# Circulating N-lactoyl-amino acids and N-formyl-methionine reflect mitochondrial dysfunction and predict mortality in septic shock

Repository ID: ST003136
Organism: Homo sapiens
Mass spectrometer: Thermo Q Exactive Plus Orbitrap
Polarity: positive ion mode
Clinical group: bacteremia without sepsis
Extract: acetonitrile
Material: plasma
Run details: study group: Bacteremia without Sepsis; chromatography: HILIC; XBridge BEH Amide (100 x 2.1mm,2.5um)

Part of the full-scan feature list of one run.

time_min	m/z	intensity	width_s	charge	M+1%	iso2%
5.44	670.716	1.5e5	14	-	-	-
5.44	634.762	1.5e5	6	-	-	-
5.44	768.693	1.4e5	6	-	-	-
5.44	588.751	1.3e5	6	-	-	-
5.44	176.889	1.3e5	12	-	-	-
5.44	650.786	1.2e5	5	-	-	-
5.44	634.740	1.1e5	5	-	-	-
5.44	572.741	1.1e5	6	-	-	-
5.44	176.795	1.1e5	14	-	-	-
5.44	516.831	1.1e5	6	-	-	-
5.45	276.850	6.0e5	15	-	-	-
5.45	318.918	5.1e5	8	-	-	-
5.45	532.806	3.7e5	14	-	-	-
5.45	610.851	3.6e5	8	-	-	-
5.45	637.739	2.7e5	6	-	-	-
5.45	320.877	2.5e5	10	-	-	-
5.45	98.926	2.4e5	17	-	-	-
5.45	632.803	1.8e5	6	-	-	-
5.45	176.886	1.7e5	15	-	-	-
5.45	572.780	1.7e5	12	-	-	-
5.45	136.916	1.6e5	10	-	-	-
5.45	510.741	1.6e5	14	-	-	-
5.45	672.717	1.1e5	13	-	-	-
5.45	121.916	1.0e5	6	-	-	-
5.45	138.883	6.4e4	5	-	-	-
5.47	532.845	1.2e6	7	1	10	13
5.47	180.871	1.2e6	15	-	-	-
5.47	822.779	1.1e6	7	1	19	67
5.47	434.867	1.1e6	7	1	18	-
5.47	630.823	1.0e6	7	1	16	-
5.47	862.714	9.8e5	7	1	35	88
5.47	414.897	9.4e5	8	-	-	-
5.47	122.925	8.4e5	15	-	-	-
5.47	584.814	8.3e5	7	-	-	-
5.47	472.785	7.8e5	14	-	-	-
5.47	960.692	6.6e5	7	1	41	85
5.47	336.872	6.4e5	13	-	-	-
5.47	630.782	6.2e5	8	-	-	-
5.47	512.874	5.7e5	7	-	-	-
5.47	220.901	5.5e5	12	-	-	-
5.47	112.896	5.5e5	15	-	-	-
5.47	388.860	5.4e5	13	-	-	-
5.47	716.747	4.9e5	6	-	-	-
5.47	668.736	4.4e5	8	1	42	64
5.47	121.923	4.3e5	14	-	-	-
5.47	920.756	4.3e5	7	-	-	-
5.47	428.795	4.2e5	14	-	-	-
5.47	618.771	4.2e5	6	-	-	-
5.47	638.737	3.9e5	6	-	-	-
5.47	687.725	3.9e5	6	-	-	-
5.47	804.671	3.9e5	7	1	36	66
5.47	376.806	3.8e5	9	-	-	-
5.47	376.825	3.8e5	13	-	-	-
5.47	586.813	3.7e5	8	-	-	-
5.47	715.748	3.5e5	7	-	-	-
5.47	736.714	3.4e5	6	-	-	-
5.47	728.802	3.2e5	8	-	-	-
5.47	617.772	3.1e5	6	-	-	-
5.47	922.755	3.1e5	7	-	-	-
5.47	632.782	3.1e5	8	-	-	-
5.47	835.683	2.9e5	3	-	-	-
5.47	785.702	2.9e5	5	1	76	-
5.47	706.695	2.8e5	9	-	-	-
5.47	214.084	2.7e5	5	-	-	-
5.47	717.741	2.7e5	6	-	-	-
5.47	834.690	2.4e5	6	-	-	-
5.47	902.649	2.3e5	9	-	-	-
5.47	826.776	2.3e5	5	-	-	-
5.47	686.727	2.3e5	6	-	-	-
5.47	768.717	2.2e5	7	-	-	-
5.47	514.833	2.2e5	9	-	-	-
5.47	670.758	2.1e5	7	-	-	-
5.47	86.909	2.1e5	16	-	-	-
5.47	718.739	2.0e5	6	-	-	-
5.47	514.872	2.0e5	9	-	-	-
5.47	883.681	2.0e5	5	1	63	-
5.47	854.659	2.0e5	5	1	84	-
5.47	236.903	1.9e5	12	-	-	-
5.47	434.830	1.9e5	14	-	-	-
5.47	390.858	1.8e5	13	-	-	-
5.47	589.749	1.8e5	6	-	-	-
5.47	722.725	1.8e5	9	-	-	-
5.47	904.643	1.7e5	6	-	-	-
5.47	728.759	1.7e5	5	-	-	-
5.47	83.222	1.6e5	12	-	-	-
5.47	526.772	1.6e5	14	-	-	-
5.47	708.694	1.5e5	5	-	-	-
5.47	612.850	1.5e5	5	-	-	-
5.47	552.809	1.3e5	8	-	-	-
5.47	222.900	1.2e5	12	-	-	-
5.47	338.850	1.2e5	14	-	-	-
5.47	708.827	1.1e5	6	-	-	-
5.47	964.653	1.1e5	12	-	-	-
5.47	276.868	1.0e5	6	-	-	-
5.47	178.865	9.9e4	14	-	-	-
5.47	123.920	8.7e4	10	-	-	-
5.49	318.879	8.7e5	9	-	-	-
5.49	194.905	7.0e5	13	-	-	-
5.49	77.927	6.4e5	13	-	-	-
5.49	265.035	5.3e5	6	-	-	-
5.49	608.718	4.0e5	8	-	-	-
5.49	294.880	3.9e5	13	-	-	-
5.49	432.851	3.6e5	13	-	-	-
5.49	474.803	3.4e5	8	-	-	-
5.49	363.012	3.2e5	5	-	-	-
5.49	695.785	2.9e5	8	-	-	-
5.49	138.933	2.7e5	13	-	-	-
5.49	815.721	2.2e5	6	-	-	-
5.49	79.990	2.1e5	16	-	-	-
5.49	317.924	2.1e5	8	-	-	-
5.49	416.855	1.7e5	10	-	-	-
5.49	124.923	1.5e5	12	-	-	-
5.49	333.097	1.4e5	10	-	-	-
5.49	182.888	1.3e5	13	-	-	-
5.49	315.879	1.3e5	13	-	-	-
5.49	534.823	1.3e5	10	-	-	-
5.49	138.931	1.2e5	9	-	-	-
5.49	490.833	1.1e5	7	-	-	-
5.51	207.977	7.0e5	5	-	-	-
5.51	753.829	4.1e5	5	-	-	-
5.51	109.917	2.7e5	13	-	-	-
5.51	894.750	2.2e5	5	-	-	-
5.51	662.861	2.2e5	3	-	-	-
5.51	854.815	2.0e5	5	-	-	-
5.51	758.837	1.9e5	5	-	-	-
5.51	856.814	1.9e5	5	-	-	-
5.51	227.079	1.8e5	5	-	-	-
5.51	896.746	1.4e5	5	-	-	-
5.51	755.827	1.4e5	5	-	-	-
5.51	466.904	1.2e5	5	-	-	-
5.51	351.099	9.0e4	16	-	-	-
5.51	338.869	7.0e4	12	-	-	-
5.53	687.888	1.1e6	6	-	-	-
5.53	319.910	1.0e6	6	-	-	-
5.53	224.943	1.0e6	6	-	-	-
5.53	562.883	9.4e5	7	-	-	-
5.53	404.866	9.3e5	6	-	-	-
5.53	690.898	9.2e5	6	-	-	-
5.53	292.970	9.2e5	5	-	-	-
5.53	589.911	8.6e5	6	-	-	-
5.53	491.934	7.7e5	6	-	-	-
5.53	221.933	7.7e5	6	-	-	-
5.53	494.945	7.2e5	6	-	-	-
5.53	689.888	6.9e5	5	-	-	-
5.53	297.978	6.8e5	5	-	-	-
5.53	398.965	6.3e5	5	-	-	-
5.53	401.856	6.1e5	6	-	-	-
5.53	324.918	5.3e5	6	-	-	-
5.53	136.949	5.0e5	12	-	-	-
5.53	300.988	4.8e5	5	-	-	-
5.53	366.911	4.6e5	6	-	-	-
5.53	502.843	4.4e5	6	-	-	-
5.53	368.926	4.1e5	5	-	-	-
5.53	496.942	3.5e5	3	-	-	-
5.53	499.832	3.5e5	5	-	-	-
5.53	796.773	3.3e5	5	-	-	-
5.53	321.908	3.3e5	5	-	-	-
5.53	562.863	3.2e5	6	-	-	-
5.53	406.864	3.1e5	6	-	-	-
5.53	363.901	2.8e5	5	-	-	-
5.53	464.887	2.8e5	6	-	-	-
5.53	136.888	2.7e5	12	-	-	-
5.53	600.819	2.5e5	5	-	-	-
5.53	403.853	2.5e5	6	-	-	-
5.53	136.995	2.4e5	16	-	-	-
5.53	172.973	2.4e5	6	-	-	-
5.53	176.865	2.3e5	13	-	-	-
5.53	559.853	2.3e5	6	-	-	-
5.53	657.828	2.2e5	5	-	-	-
5.53	564.881	2.1e5	6	-	-	-
5.53	270.950	2.1e5	6	-	-	-
5.53	226.941	2.0e5	5	-	-	-
5.53	114.893	2.0e5	13	-	-	-
5.53	793.763	1.8e5	6	-	-	-
5.53	365.917	1.8e5	6	-	-	-
5.53	515.864	1.5e5	6	-	-	-
5.53	368.908	1.5e5	7	-	-	-
5.53	136.964	1.5e5	8	-	-	-
5.53	564.862	1.4e5	6	-	-	-
5.53	504.822	1.4e5	7	-	-	-
5.53	403.835	1.3e5	6	-	-	-
5.53	520.872	1.2e5	5	-	-	-
5.53	234.799	9.4e4	9	-	-	-
5.53	180.878	9.1e4	14	-	-	-
5.55	390.947	8.1e5	5	-	-	-
5.55	592.921	7.4e5	5	-	-	-
5.55	395.955	6.7e5	5	-	-	-
5.55	306.889	4.6e5	6	-	-	-
5.55	84.911	4.6e5	18	-	-	-
5.55	698.796	4.4e5	5	-	-	-
5.55	488.924	3.6e5	5	-	-	-
5.55	660.838	2.9e5	6	-	-	-
5.55	303.879	2.8e5	6	-	-	-
5.55	406.845	2.7e5	6	-	-	-
5.55	94.933	2.4e5	14	-	-	-
5.55	518.874	2.2e5	6	-	-	-
5.55	662.816	1.9e5	5	-	-	-
5.55	308.887	1.9e5	5	-	-	-
5.55	362.855	1.6e5	5	-	-	-
5.55	597.808	1.5e5	8	-	-	-
5.55	564.843	1.4e5	6	-	-	-
5.55	348.957	1.4e5	5	-	-	-
5.55	94.925	1.2e5	15	-	-	-
5.55	96.934	1.1e5	15	-	-	-
5.55	367.150	1.0e5	6	-	-	-
5.55	466.886	9.1e4	5	-	-	-
5.55	275.856	9.0e4	14	-	-	-
5.57	305.965	1.2e6	5	-	-	-
5.57	308.984	9.1e5	5	-	-	-
5.57	213.005	9.0e5	5	-	-	-
5.57	246.004	7.4e5	6	-	-	-
5.57	152.022	6.8e5	5	-	-	-
5.57	155.041	6.4e5	5	-	-	-
5.57	178.880	4.7e5	16	-	-	-
5.57	343.981	3.7e5	5	-	-	-
5.57	128.107	8.4e4	9	-	-	-
5.59	138.919	9.1e5	17	-	-	-
5.59	279.051	6.1e5	5	-	-	-
5.59	94.931	5.5e5	5	-	-	-
5.59	94.934	1.7e5	10	-	-	-
5.59	136.918	1.3e5	13	-	-	-
5.61	241.095	1.1e6	3	-	-	-
5.61	276.831	8.6e5	7	-	-	-
5.61	405.079	8.4e5	4	-	-	-
5.61	203.139	7.9e5	6	-	-	-
5.61	116.030	5.6e5	5	-	-	-
5.61	396.022	4.7e5	4	-	-	-
5.61	208.048	3.9e5	7	-	-	-
5.61	412.764	3.9e5	6	-	-	-
5.61	474.765	2.9e5	6	-	-	-
5.61	278.830	2.4e5	9	-	-	-
5.61	94.926	2.4e5	16	-	-	-
5.61	115.035	1.9e5	6	-	-	-
5.61	348.069	1.3e5	5	-	-	-
5.63	208.118	1.1e6	5	-	-	-
5.63	314.787	9.7e5	7	-	-	-
5.63	232.842	8.5e5	9	-	-	-
5.63	376.788	5.8e5	6	-	-	-
5.63	118.061	4.2e5	5	-	-	-
5.63	316.785	3.9e5	7	-	-	-
5.63	234.840	3.1e5	6	-	-	-
5.63	476.744	3.0e5	5	-	-	-
5.63	414.743	3.0e5	6	-	-	-
5.63	201.066	2.1e5	5	-	-	-
5.63	378.786	1.9e5	6	-	-	-
5.63	370.754	1.7e5	5	-	-	-
5.63	338.832	1.6e5	7	-	-	-
5.65	233.933	1.1e6	5	-	-	-
5.65	246.237	1.0e6	5	-	-	-
5.65	361.173	7.3e5	5	-	-	-
5.65	293.954	5.0e5	5	-	-	-
5.65	175.108	4.2e5	5	-	-	-
5.65	116.107	1.4e5	6	-	-	-
5.65	310.113	1.1e5	6	-	-	-
5.65	100.076	1.0e5	10	-	-	-
5.65	72.081	1.0e5	7	-	-	-
5.67	163.110	1.3e6	5	-	-	-
5.67	197.975	8.9e5	5	-	-	-
5.67	237.181	7.7e5	4	-	-	-
5.67	84.044	3.0e5	5	-	-	-
5.67	78.956	1.6e5	7	-	-	-
5.67	194.118	1.5e5	6	-	-	-
5.67	161.128	1.2e5	5	-	-	-
5.67	100.112	1.1e5	5	-	-	-
5.67	128.071	9.0e4	7	-	-	-
5.69	83.060	7.9e5	7	-	-	-
5.71	122.964	1.2e6	3	-	-	-
5.71	146.926	9.4e5	3	-	-	-
5.71	98.058	8.5e5	7	-	-	-
5.71	274.910	5.4e5	6	-	-	-
5.71	339.038	4.2e5	6	-	-	-
5.73	694.987	1.3e6	7	1	19	-
5.73	104.987	1.2e6	9	-	-	-
5.73	257.143	1.1e6	5	-	-	-
5.73	301.035	1.1e6	6	-	-	-
5.73	575.976	1.0e6	10	-	-	-
5.73	776.990	8.6e5	9	-	-	-
5.73	410.038	8.2e5	5	-	-	-
5.73	492.042	7.9e5	6	-	-	-
5.73	710.961	7.0e5	8	-	-	-
5.73	419.039	6.8e5	3	-	-	-
5.73	574.044	6.0e5	7	-	-	-
5.73	616.977	5.8e5	9	-	-	-
5.73	298.025	5.7e5	7	-	-	-
5.73	583.045	5.1e5	5	-	-	-
5.73	858.992	5.1e5	7	-	-	-
5.73	587.957	4.8e5	10	-	-	-
5.73	486.152	4.6e5	8	-	-	-
5.73	628.958	4.6e5	8	-	-	-
5.73	681.940	4.4e5	7	-	-	-
5.73	800.950	3.8e5	9	-	-	-
5.73	505.954	3.8e5	10	-	-	-
5.73	882.953	3.2e5	21	-	-	-
5.73	722.942	3.2e5	9	-	-	-
5.73	964.956	2.5e5	7	-	-	-
5.74	186.983	7.0e5	6	-	-	-
5.74	104.986	4.2e5	18	-	-	-
5.74	84.555	3.5e5	7	-	-	-
5.74	135.977	3.3e5	5	-	-	-
5.74	268.847	2.9e5	6	-	-	-
5.74	84.081	2.8e5	10	-	-	-
5.74	587.475	2.6e5	8	-	-	-
5.74	147.003	2.5e5	10	-	-	-
5.74	186.908	2.3e5	6	-	-	-
5.76	241.998	1.2e6	7	-	-	-
5.76	694.024	1.2e6	6	-	-	-
5.76	309.977	1.2e6	7	-	-	-
5.76	244.006	1.1e6	7	-	-	-
5.76	696.030	9.9e5	5	-	-	-
5.76	391.980	9.1e5	6	-	-	-
5.76	553.980	8.5e5	6	-	-	-
5.76	635.982	8.4e5	6	-	-	-
5.76	776.027	8.1e5	6	-	-	-
5.76	555.986	7.5e5	6	-	-	-
5.76	778.034	6.9e5	6	-	-	-
5.76	78.046	6.7e5	6	-	-	-
5.76	76.039	6.7e5	6	-	-	-
5.76	299.984	6.2e5	5	-	-	-
5.76	473.984	6.2e5	6	-	-	-
5.76	575.495	5.5e5	6	-	-	-
5.76	535.497	5.4e5	6	-	-	-
5.76	717.986	5.4e5	6	-	-	-
5.76	637.989	4.9e5	6	-	-	-
5.76	799.990	4.9e5	6	-	-	-
5.76	860.037	4.3e5	6	-	-	-
5.76	588.479	3.9e5	6	-	-	-
5.76	698.499	3.3e5	5	-	-	-
5.76	494.495	3.2e5	7	-	-	-
5.78	638.012	1.2e6	14	-	-	-
5.78	389.973	1.2e6	6	-	-	-
5.78	534.493	8.3e5	7	-	-	-
5.78	471.976	6.9e5	7	-	-	-
5.78	617.500	6.4e5	5	-	-	-
5.78	534.975	6.3e5	11	-	-	-
5.78	657.498	5.7e5	6	-	-	-
5.78	576.498	5.6e5	6	-	-	-
5.78	505.473	4.5e5	8	-	-	-
5.78	546.474	4.5e5	7	-	-	-
5.78	187.081	4.3e5	26	-	-	-
5.78	699.503	4.1e5	5	-	-	-
5.78	669.960	3.9e5	9	-	-	-
5.78	547.477	3.7e5	6	-	-	-
5.78	751.481	3.6e5	6	-	-	-
5.78	670.482	3.5e5	5	-	-	-
5.78	187.014	2.7e5	13	-	-	-
5.78	576.478	2.3e5	10	2	77	-
5.78	470.179	2.0e5	11	-	-	-
5.80	75.444	1.1e6	16	-	-	-
5.80	773.499	8.6e5	15	2	66	-
5.80	418.989	8.6e5	22	-	-	-
5.80	336.986	7.6e5	33	-	-	-
5.80	354.077	6.4e5	5	-	-	-
5.80	843.521	5.5e5	7	-	-	-
5.80	657.979	5.5e5	8	-	-	-
5.80	761.517	5.4e5	10	-	-	-
5.80	251.983	4.6e5	14	-	-	-
5.80	597.512	3.7e5	8	-	-	-
5.80	856.003	3.6e5	9	-	-	-
5.80	156.042	2.9e5	9	-	-	-
5.80	75.556	1.8e5	5	-	-	-
5.82	802.019	1.3e6	7	2	49	-
5.82	228.022	1.1e6	36	-	-	-
5.82	896.002	1.0e6	9	2	61	-
5.82	884.021	8.4e5	8	-	-	-
5.82	826.481	7.9e5	9	-	-	-
5.82	84.556	6.3e5	13	-	-	-
5.82	989.984	5.9e5	8	-	-	-
5.82	78.107	5.5e5	9	-	-	-
5.82	582.995	4.2e5	18	-	-	-
5.82	786.986	3.9e5	9	-	-	-
5.82	961.466	3.3e5	6	-	-	-
5.82	96.329	2.5e5	9	-	-	-
5.82	920.964	2.2e5	9	-	-	-
5.82	72.220	1.9e5	6	-	-	-
5.84	732.497	1.2e6	13	-	-	-
5.84	937.003	1.0e6	9	1	22	-
5.84	323.032	7.7e5	6	-	-	-
5.84	978.004	7.3e5	8	-	-	-
5.84	949.484	5.6e5	13	2	155	-
5.84	638.513	4.8e5	15	-	-	-
5.84	87.218	3.4e5	18	-	-	-
5.84	884.522	3.3e5	13	-	-	-
5.84	212.972	2.9e5	32	-	-	-
5.84	838.962	2.2e5	14	-	-	-
5.84	116.071	2.0e5	9	-	-	-
5.86	365.105	1.0e6	6	-	-	-
5.86	867.482	8.2e5	10	-	-	-
5.86	500.992	7.8e5	17	-	-	-
5.86	104.956	7.3e5	15	-	-	-
5.86	268.971	6.2e5	20	-	-	-
5.86	679.515	5.6e5	11	-	-	-
5.86	517.990	4.8e5	33	-	-	-
5.86	966.023	4.0e5	10	-	-	-
5.86	104.976	3.3e5	17	-	-	-
5.86	514.976	3.0e5	10	-	-	-
5.88	229.155	1.2e6	6	-	-	-
5.88	251.137	5.8e5	6	-	-	-
5.88	371.020	5.0e5	6	-	-	-
5.88	444.985	2.8e5	9	-	-	-
5.90	441.094	1.3e6	6	-	-	-
